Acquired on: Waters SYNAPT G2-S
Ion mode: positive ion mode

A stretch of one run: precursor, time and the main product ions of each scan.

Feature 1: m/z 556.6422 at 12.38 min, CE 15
556.6385:100 505.3524:82 504.8271:81 502.0542:82 493.8244:89 481.7963:84 477.4897:95 445.1376:84 400.7822:77 349.0388:81 315.3428:95 310.6839:81 260.9490:93 112.0230:96

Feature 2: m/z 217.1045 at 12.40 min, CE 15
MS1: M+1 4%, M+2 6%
200.1186:26 186.0925:36 176.1303:23 176.1129:51 174.1040:28 173.1104:30 161.0968:100 161.0913:21 160.0789:32 150.0370:21 148.0930:21 147.0882:29 136.8654:44 119.0586:21

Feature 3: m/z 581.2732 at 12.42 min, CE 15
556.9841:67 556.6296:42 534.6556:21 463.7545:28 460.7944:41 442.5107:23 432.0500:21 403.2175:26 403.2089:21 351.6881:21 330.7344:22 309.9832:21 242.9238:100 159.9671:33

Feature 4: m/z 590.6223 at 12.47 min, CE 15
570.9512:26 569.2973:23 566.6559:79 556.9790:68 551.6483:100 551.3198:17 531.3361:18 530.4475:18 514.2215:24 488.3548:22 427.7208:30 362.1080:18 196.9843:15 114.8911:24

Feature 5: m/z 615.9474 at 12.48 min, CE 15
597.2382:32 585.9984:100 549.1976:32 531.2563:32 461.0302:20 448.0345:16 394.9830:22 380.9418:16 365.8781:29 258.8965:17 220.0049:19 184.0115:42 175.9371:30 156.9863:15

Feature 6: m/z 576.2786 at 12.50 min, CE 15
564.3847:28 556.6050:74 541.3773:44 537.3015:100 533.2961:27 501.7554:48 405.2257:42 321.2428:44 304.8990:29 259.1460:47 234.9337:28 200.0289:64 190.9116:53 122.9246:60

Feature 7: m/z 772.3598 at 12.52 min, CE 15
772.3632:81 762.9596:43 735.9048:71 735.4123:45 733.9496:57 727.4224:100 722.8892:33 713.0074:36 614.9491:31 613.0682:53 522.5190:39 376.1237:31 325.2358:39 277.0945:32

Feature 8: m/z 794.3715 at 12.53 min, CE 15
794.3756:100 786.8956:21 757.9498:16 757.4149:13 749.4413:41 749.4312:13 746.9791:16 744.4238:22 720.3482:13 711.4400:15 609.8857:17 539.3923:19 498.6596:15 468.0596:16

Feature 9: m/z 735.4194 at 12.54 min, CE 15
735.4168:100 675.4788:16 639.4100:17 560.0887:20 510.1961:15 486.3626:19 439.0966:16 310.8698:15 304.2773:15 242.9226:24 230.9881:20 124.9213:16 122.9253:16 106.9487:22

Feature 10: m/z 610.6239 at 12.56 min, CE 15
573.8500:66 572.3096:89 549.2437:49 505.2813:53 484.0640:39 355.0735:43 355.0648:100 326.9174:56 303.1423:46 301.1189:33 266.9940:94 243.0444:49 236.8385:44 112.8971:33

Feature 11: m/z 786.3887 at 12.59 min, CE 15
786.3978:81 786.3812:100 736.6607:15 736.4066:14 682.7218:12 572.9340:12 564.2333:14 399.6975:16 359.0382:15 332.6745:12 258.8996:13 243.0400:11 242.9295:28 177.9649:25

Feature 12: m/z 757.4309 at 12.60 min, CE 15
757.4302:89 717.4168:64 714.8120:64 714.7095:100 712.4471:66 662.9973:64 552.3828:60 538.3422:66 412.4271:55 352.3313:60 248.8712:70 243.1228:57 124.9238:57 112.8934:81

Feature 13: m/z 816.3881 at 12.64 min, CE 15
816.3825:100 802.0470:17 779.4440:25 769.9775:43 769.4902:17 766.9367:19 757.4348:24 515.3055:14 507.4196:16 503.6745:15 329.2302:21 291.8583:13 288.9551:14 190.9130:18

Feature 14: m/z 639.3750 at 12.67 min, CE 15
614.9724:45 614.6373:66 598.3103:100 591.3253:47 583.1573:47 549.9967:44 545.6437:53 418.0186:43 395.0295:47 380.0749:51 375.9297:45 362.1464:42 283.8988:71 283.2677:47

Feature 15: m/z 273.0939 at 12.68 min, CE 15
255.1809:25 215.1552:25 204.9629:39 180.0810:100 177.1001:24 174.1290:22 166.0808:46 117.9223:27

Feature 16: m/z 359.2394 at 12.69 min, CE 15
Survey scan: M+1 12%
359.2408:100 332.0056:6 324.9403:9 315.1501:17 261.1591:7 259.2166:11 252.1700:16 242.0709:7 211.1367:6 187.0665:5 185.1159:6 173.0818:6 150.9207:7 125.0677:5

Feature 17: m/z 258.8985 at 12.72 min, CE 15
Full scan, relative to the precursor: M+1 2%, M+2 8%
248.0149:100 220.1192:50 216.1501:30 192.0347:30 190.1122:50 189.1476:55 178.1210:39 176.0560:25 160.0856:41 138.0936:59 136.0789:38

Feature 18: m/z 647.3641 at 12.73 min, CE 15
647.3705:66 611.1780:75 608.2591:100 606.0022:77 400.1953:82 345.1847:59 328.8576:57 290.9478:59 262.3260:64 225.0939:91 141.9102:80 122.9246:59 112.8963:82 106.9498:75

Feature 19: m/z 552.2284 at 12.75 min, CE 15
455.2147:78 437.2338:38 412.4438:34 345.0586:38 300.2755:38 235.1971:46 235.0195:54 227.1241:100 224.0340:48 196.9398:58 184.9815:38 158.0298:50 147.0762:54 112.8957:72

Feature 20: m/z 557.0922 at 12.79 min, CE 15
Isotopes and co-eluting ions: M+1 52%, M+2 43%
557.0929:100 478.7275:14 476.8541:14 466.1112:14 407.8696:16 382.2110:24 380.9395:14 319.8292:14 319.2471:12 309.9956:12 246.7483:13 202.0865:13 126.8535:13 102.9427:20

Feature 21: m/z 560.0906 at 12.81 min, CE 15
536.6428:44 533.3888:23 510.6013:40 503.9211:36 479.5023:26 447.2849:46 442.2139:28 379.0258:24 302.0329:37 190.9118:52 176.8746:23 174.9745:37 123.1008:30 122.9238:100

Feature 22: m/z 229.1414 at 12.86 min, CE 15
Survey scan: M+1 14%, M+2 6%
229.1413:57 217.0851:83 215.1156:60 187.0837:68 185.1097:86 171.0614:80 160.0654:74 147.0930:51 146.0979:51 146.0868:54 144.0827:74 131.0627:53 121.0284:49 109.0771:100

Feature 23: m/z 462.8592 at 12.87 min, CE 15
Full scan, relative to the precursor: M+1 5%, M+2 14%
439.5052:66 378.6783:17 334.2477:17 292.6895:31 259.0125:22 242.9218:23 223.0275:22 204.9458:33 158.9187:21 154.9325:17 132.0553:24 124.9261:19 122.9223:100 106.9515:22

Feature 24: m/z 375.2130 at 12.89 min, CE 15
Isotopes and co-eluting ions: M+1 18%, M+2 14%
279.0885:100 257.0640:62 237.0880:53 218.7997:41 210.9875:62 112.8953:62

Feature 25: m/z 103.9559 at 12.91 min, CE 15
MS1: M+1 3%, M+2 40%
101.6779:74 101.3749:100

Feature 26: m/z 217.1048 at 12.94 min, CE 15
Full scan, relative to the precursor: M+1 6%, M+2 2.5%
198.1263:86 186.1329:77 182.0789:100 178.0942:54 174.1006:54 173.0820:91 160.1030:60 148.0881:60 144.0734:60 136.0229:71 134.0714:57 121.1009:66 117.0824:57 108.0682:63

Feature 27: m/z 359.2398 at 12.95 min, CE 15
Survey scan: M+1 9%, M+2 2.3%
359.2410:100 313.1963:3 311.7283:6 292.1308:4 249.0298:7 210.0647:6 193.9977:4 190.0529:4 122.9239:7 120.0881:3

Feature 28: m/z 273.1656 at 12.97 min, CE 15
273.1667:100 233.1149:14 229.1190:32 218.1625:18 218.1069:13 214.1645:20 199.0976:16 185.1189:19 146.0721:22 126.1247:17 107.0867:26 106.0648:21

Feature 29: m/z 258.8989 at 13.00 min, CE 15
242.0941:45 234.2746:43 219.1315:83 217.1476:38 216.9287:57 215.0914:43 213.1405:88 210.9712:76 194.0631:81 187.0690:98 174.1011:55 157.0777:88 122.0587:100 113.1291:83

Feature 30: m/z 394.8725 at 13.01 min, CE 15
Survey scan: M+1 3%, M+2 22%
392.2251:64 378.3481:56 361.2480:83 346.2616:58 327.4031:97 305.1021:100 295.1513:47 254.9260:53 246.9819:42 244.1051:55 145.1002:94 133.9568:53 122.9266:42

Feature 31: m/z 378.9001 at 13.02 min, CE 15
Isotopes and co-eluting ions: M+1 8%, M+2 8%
338.2840:56 336.0568:100 243.1846:70 243.0962:70 159.1138:100 158.0983:56

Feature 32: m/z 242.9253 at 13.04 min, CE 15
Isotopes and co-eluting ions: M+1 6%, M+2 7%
238.7262:42 233.2337:45 227.1327:61 226.0849:62 215.7988:48 213.9256:53 198.1280:83 186.1321:56 158.0955:71 133.0487:100 124.0852:54 111.0536:50 107.9006:50 103.9733:73

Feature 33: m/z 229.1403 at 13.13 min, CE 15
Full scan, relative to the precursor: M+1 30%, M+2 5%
229.1430:47 223.7462:34 212.2400:30 206.1395:33 189.1147:100 189.1108:48 174.1271:62 148.0873:52 138.1046:37 130.0637:31 119.0714:67 117.0540:32 106.0421:40 102.0352:35

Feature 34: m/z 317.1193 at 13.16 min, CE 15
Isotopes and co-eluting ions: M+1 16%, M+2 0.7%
317.1179:100 305.2732:22 282.7009:42 275.0688:21 264.1180:26 260.2831:31 260.1786:34 238.1392:28 232.0972:45 197.0879:29 192.1129:28 181.0870:20 181.0763:26 132.9687:23

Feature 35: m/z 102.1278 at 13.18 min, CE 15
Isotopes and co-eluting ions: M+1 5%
102.1302:100 102.1246:34 100.3655:48

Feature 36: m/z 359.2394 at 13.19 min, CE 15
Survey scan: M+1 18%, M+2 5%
359.2399:100 338.9336:7 336.9348:7 331.7916:5 322.9796:8 303.7744:5 281.1325:4 248.1926:7 241.7323:4 237.1115:9 223.1903:14 172.0893:4 156.1342:8 105.0564:4

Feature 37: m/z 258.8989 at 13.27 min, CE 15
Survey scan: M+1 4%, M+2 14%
201.1153:28 190.9637:34 176.1209:54 151.9944:38 150.0676:63 150.0230:27 147.1566:33 137.0708:41 136.0863:41 135.0974:34 128.0452:30 125.8680:100 109.0781:48 104.0618:52

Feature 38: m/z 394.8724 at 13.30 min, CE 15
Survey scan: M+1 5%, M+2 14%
357.1510:100 337.1693:75 272.1974:64 272.1883:39 271.1707:47 266.9672:72 254.7552:67 251.1240:81 231.1158:44 191.1199:56 149.0714:67 106.9519:53

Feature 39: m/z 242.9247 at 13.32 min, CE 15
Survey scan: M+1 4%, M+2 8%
231.9062:32 163.8050:35 157.0382:43 149.0936:39 144.0568:35 143.1358:32 141.1754:35 140.8611:60 133.0897:100 130.0627:35 129.0568:33 124.0882:49 115.0878:37 108.9916:59

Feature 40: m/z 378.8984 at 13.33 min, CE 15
369.0012:51 355.2660:35 353.9658:61 347.7610:35 339.1550:100 335.1251:28 311.9804:41 307.2426:32 278.1083:43 268.1631:45 251.8067:36 238.0952:38 226.0063:30 208.0990:47

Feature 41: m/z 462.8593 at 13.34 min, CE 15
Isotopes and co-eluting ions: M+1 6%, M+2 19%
457.3944:45 437.7773:30 327.1035:29 285.3234:61 258.8980:57 213.1357:23 213.0727:23 181.9595:97 180.0724:23 174.0164:30 124.9226:22 123.1245:45 122.9246:71 106.9502:100

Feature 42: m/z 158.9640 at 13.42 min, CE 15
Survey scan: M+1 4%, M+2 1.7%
153.5577:100 137.2939:76

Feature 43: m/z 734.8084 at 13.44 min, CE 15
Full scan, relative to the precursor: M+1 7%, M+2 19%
657.6706:72 632.9603:80 617.1064:67 584.6576:75 573.3137:46 561.3676:70 548.7568:46 542.1816:100 535.2319:76 453.0209:46 450.2203:51 441.6797:46 395.7479:70 379.7267:46

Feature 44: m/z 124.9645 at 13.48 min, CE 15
103.3577:100

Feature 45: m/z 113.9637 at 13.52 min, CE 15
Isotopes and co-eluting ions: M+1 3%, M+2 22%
110.2529:84 105.9435:100

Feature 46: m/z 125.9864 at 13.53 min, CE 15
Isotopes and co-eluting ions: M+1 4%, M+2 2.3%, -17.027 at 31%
106.0322:100

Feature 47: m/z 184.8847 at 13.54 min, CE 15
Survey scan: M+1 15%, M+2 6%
168.1378:100 157.0720:64 101.9517:70 100.9534:58

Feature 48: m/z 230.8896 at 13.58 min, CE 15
217.8657:21 187.1212:22 168.9253:26 166.9285:27 162.9107:32 151.9079:20 150.9148:62 149.9049:29 148.9072:26 147.0789:26 136.9306:23 133.9859:20 132.9055:100 132.9008:26

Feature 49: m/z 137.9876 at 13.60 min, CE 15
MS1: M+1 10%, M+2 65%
131.9370:54 131.0736:100 120.9873:54 110.1435:79 107.0822:82 101.8554:63

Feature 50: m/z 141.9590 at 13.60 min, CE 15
135.5873:100 120.9650:6 112.8168:18 108.7342:46 100.9554:8

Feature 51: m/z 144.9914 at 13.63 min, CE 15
129.0462:76 105.9559:100 103.9527:76

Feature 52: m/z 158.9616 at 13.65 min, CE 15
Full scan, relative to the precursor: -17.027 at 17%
147.9109:86 127.8278:73 123.1254:54 117.9614:57 111.0304:100 103.0559:57

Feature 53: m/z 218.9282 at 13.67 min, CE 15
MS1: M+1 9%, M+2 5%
217.0883:38 194.9062:32 187.8526:56 177.1285:62 159.9581:37 159.0267:100 156.9764:51 138.9623:39 136.9293:44 134.8979:85 118.9196:27 116.9534:31 116.0577:31 114.9354:30

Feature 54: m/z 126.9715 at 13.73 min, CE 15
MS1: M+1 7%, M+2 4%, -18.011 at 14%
123.6020:31 123.0930:100 118.3895:41 118.3700:47 112.2706:35 104.4368:47 103.8477:37

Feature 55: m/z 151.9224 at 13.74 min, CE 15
130.6651:15 125.4048:20 113.9652:100 113.9606:33 113.9559:19

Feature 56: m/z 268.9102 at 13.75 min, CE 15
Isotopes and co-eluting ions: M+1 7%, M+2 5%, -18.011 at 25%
210.8833:49 205.8765:54 189.8574:31 183.9126:47 180.9161:47 168.9249:70 168.8631:34 167.8727:45 149.9055:32 142.9031:30 138.8823:33 132.9042:100 130.9080:68 112.9324:57

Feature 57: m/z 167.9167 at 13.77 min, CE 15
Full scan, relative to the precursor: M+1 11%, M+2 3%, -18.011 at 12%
150.9240:27 130.9653:31 128.9759:67 122.9875:29 113.9646:54 112.9566:76 112.9530:100 107.9500:36

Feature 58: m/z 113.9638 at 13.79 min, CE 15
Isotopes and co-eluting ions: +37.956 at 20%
113.9676:100 107.9194:61 107.8264:61 107.3311:73

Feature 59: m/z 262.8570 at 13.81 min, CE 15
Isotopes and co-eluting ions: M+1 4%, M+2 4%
217.8003:9 216.8375:11 206.1047:9 175.9371:6 175.2260:8 169.8647:6 156.8896:9 153.9107:7 152.9011:6 151.9211:100 149.9106:8 133.9132:63 132.9040:58 114.9705:7

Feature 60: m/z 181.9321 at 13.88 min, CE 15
179.9277:86 144.9221:38 128.0047:41 124.9445:78 113.0260:100 112.9570:95

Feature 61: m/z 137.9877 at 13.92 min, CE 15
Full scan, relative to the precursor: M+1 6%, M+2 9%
135.1514:89 127.3981:49 101.9525:68 101.4615:100 100.6500:65

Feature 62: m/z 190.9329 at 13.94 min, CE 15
156.0558:25 150.9107:100 150.0901:37 138.8991:24 130.9576:61 113.9652:41 110.0079:43 100.9523:31

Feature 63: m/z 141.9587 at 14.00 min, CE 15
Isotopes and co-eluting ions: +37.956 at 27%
100.9557:100

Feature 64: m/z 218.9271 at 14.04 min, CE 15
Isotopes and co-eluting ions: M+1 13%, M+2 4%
191.8608:71 190.1158:84 182.1939:51 176.0572:58 169.0741:60 154.9002:100 146.0716:49 133.9103:56 126.9573:47 120.9260:42 115.9781:64 114.9576:58 109.9691:100 109.0634:66

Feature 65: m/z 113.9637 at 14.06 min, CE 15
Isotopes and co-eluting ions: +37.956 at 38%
108.0240:81 104.9625:100 103.6699:67 101.1703:53 100.7548:74

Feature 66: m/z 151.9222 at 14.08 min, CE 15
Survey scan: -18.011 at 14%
102.3411:100

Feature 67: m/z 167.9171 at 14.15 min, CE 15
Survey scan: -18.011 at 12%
165.0733:74 138.0712:74 122.0982:100 112.9561:91

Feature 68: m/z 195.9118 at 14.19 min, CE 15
189.8439:55 187.1740:34 179.0928:50 173.0335:38 170.9519:100 166.9648:50 147.1712:88 134.9423:41 128.0027:29 124.9041:43 117.9329:29 113.9664:55 112.8497:88 108.0739:31

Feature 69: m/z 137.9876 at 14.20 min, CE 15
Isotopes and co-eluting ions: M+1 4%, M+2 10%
132.0300:53 109.3657:100

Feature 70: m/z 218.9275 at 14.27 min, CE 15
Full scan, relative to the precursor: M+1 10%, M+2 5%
198.2269:33 179.0863:33 179.0643:60 174.0664:39 173.0949:40 172.0684:42 147.9100:100 145.0779:44 142.0661:88 136.9336:97 133.9108:83 132.9006:52 118.9221:48 116.9508:31

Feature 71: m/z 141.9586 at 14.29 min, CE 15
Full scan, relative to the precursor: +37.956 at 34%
102.0539:76 102.0142:100

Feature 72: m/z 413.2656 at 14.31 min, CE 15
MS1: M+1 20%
363.8942:79 334.3032:100 316.3189:60 309.7992:58 308.1101:63 302.0875:56 293.8310:62 263.2886:92 249.8339:69 248.8496:92 223.0763:75 182.8510:58 164.9877:87 130.1111:77

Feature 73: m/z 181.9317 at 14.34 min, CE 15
176.8976:49 124.8968:100 113.9652:67 100.9316:56

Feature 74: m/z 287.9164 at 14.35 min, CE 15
227.8834:22 227.8513:21 225.8609:36 212.8710:21 211.8674:24 210.8710:22 209.8731:100 207.8997:34 201.8649:36 192.9122:30 192.8722:24 181.0909:21 150.9079:26 144.1026:23

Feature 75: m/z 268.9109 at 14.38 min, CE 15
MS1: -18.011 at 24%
229.8914:65 213.8511:70 207.8548:87 200.8024:100 190.1332:93 182.9156:72 181.0755:87 166.9267:65 156.1075:89 149.9084:67 144.1234:98 117.0326:61 111.8930:67 106.0938:67

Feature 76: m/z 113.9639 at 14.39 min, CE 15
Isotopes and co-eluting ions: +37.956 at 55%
103.1686:100

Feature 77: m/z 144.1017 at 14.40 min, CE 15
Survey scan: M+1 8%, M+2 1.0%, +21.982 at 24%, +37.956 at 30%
144.0991:100 108.9562:24 102.9538:13

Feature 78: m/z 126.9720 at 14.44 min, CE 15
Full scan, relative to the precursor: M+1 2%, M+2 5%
120.6763:100 100.0898:86

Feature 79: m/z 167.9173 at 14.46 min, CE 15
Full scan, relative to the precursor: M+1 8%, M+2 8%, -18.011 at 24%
158.0405:74 112.9572:100 111.9698:64

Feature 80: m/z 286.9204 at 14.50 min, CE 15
245.8935:13 228.8838:31 228.1390:20 227.8836:52 227.8768:14 211.8741:24 210.2295:12 209.8733:100 190.8715:15 188.1034:11 178.0731:12 172.8586:12 150.9143:16 128.8962:13

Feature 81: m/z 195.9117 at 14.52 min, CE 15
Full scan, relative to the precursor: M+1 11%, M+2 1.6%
169.8621:24 162.9346:42 156.9440:30 155.1174:52 150.9552:28 146.8439:46 138.9635:39 136.9292:25 122.9508:43 120.9521:38 118.9199:100 116.1221:34 115.9617:29 108.0520:43

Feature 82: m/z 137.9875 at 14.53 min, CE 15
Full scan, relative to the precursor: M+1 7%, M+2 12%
116.0740:100 115.8006:45 102.7462:55

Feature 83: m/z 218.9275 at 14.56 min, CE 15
213.8764:42 171.8576:26 151.9200:22 141.0091:78 136.9317:100 136.9233:30 133.9116:23 132.9031:37 128.9094:28 127.8597:59 118.9199:64 116.9523:30

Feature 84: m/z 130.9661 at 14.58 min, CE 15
127.6375:42 127.6251:44 124.4806:31 124.3600:52 117.6626:62 111.7822:52 110.6231:37 105.6999:100 103.3241:42 100.8108:40

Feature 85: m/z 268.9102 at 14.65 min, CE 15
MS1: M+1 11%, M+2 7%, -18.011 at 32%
252.7778:73 243.7570:61 225.2652:55 212.8679:100 211.8996:57 202.2355:50 192.8682:80 178.9094:52 148.9204:50 133.9025:64 132.9041:70 128.0498:55 127.1270:77 125.8929:54

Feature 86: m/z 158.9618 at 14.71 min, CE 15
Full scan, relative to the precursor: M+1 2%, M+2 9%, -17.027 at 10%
134.8588:100 132.0676:51 123.1610:41 116.9760:54 106.9850:46

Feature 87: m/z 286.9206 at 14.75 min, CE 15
250.8989:14 227.9294:14 227.8864:15 210.8810:22 210.8702:10 209.8732:100 202.8984:12 192.9102:18 173.9195:10 166.9315:29 157.8973:9 149.9065:12 144.8695:26 132.9045:18

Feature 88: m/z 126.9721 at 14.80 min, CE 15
126.1309:100

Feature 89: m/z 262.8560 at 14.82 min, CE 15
239.8473:14 224.9075:17 221.0056:26 207.9889:52 206.8619:16 178.9094:45 151.9243:20 151.9193:58 149.9294:16 133.9119:100 133.9087:34 132.9047:67 129.0661:26 114.9726:46

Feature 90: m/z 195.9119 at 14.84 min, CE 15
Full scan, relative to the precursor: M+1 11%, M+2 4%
187.8229:100 187.1915:64 183.8395:45 181.8742:55 157.8724:48 156.9623:70 154.9164:70 136.9345:48 132.9031:45 127.0357:91 118.9197:58 118.0017:63 116.9269:48 112.0738:64

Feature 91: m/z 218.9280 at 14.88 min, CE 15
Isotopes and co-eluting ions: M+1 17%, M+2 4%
159.9564:78 136.9292:37 136.9240:43 133.9125:31 128.0583:45 118.9202:84 116.9509:35 116.9310:94 111.9683:100
